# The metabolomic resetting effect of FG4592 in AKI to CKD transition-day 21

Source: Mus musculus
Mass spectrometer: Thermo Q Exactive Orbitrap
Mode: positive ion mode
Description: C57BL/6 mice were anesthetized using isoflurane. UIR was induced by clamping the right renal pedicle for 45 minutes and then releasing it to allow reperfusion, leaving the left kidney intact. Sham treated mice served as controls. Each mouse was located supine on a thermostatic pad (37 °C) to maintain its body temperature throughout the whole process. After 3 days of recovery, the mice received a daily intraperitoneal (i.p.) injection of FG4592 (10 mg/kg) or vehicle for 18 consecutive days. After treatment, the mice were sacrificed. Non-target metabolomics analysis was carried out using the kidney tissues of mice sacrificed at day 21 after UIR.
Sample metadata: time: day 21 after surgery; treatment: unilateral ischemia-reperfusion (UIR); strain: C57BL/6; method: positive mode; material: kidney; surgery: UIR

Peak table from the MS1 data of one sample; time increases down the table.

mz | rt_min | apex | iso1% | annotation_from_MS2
460.3 | 13.86 | 4.4e6 | 28 |
129.1 | 13.86 | 4.1e6 | 8 |
716.5 | 13.88 | 3.4e7 | - |
100.1 | 13.88 | 2.5e7 | - |
526.3 | 13.91 | 1.2e7 | - |
100.1 | 13.94 | 2.6e7 | 7 |
111.0 | 13.94 | 1.3e7 | 2 |
195.1 | 13.94 | 8.6e6 | - |
526.3 | 13.94 | 5.9e6 | - | C27H45NO7P+
283.3 | 13.94 | 5.9e6 | 10 |
716.5 | 13.96 | 4.2e7 | 44 | PE 34:2, C39H74NO8P [M+H]+
758.6 | 13.96 | 4.3e6 | 48 | PC 34:2, C42H80NO8P [M+H]+
170.1 | 13.96 | 3.8e6 | 11 |
502.3 | 13.99 | 1.8e7 | 39 |
111.0 | 13.99 | 1.2e7 | 2 |
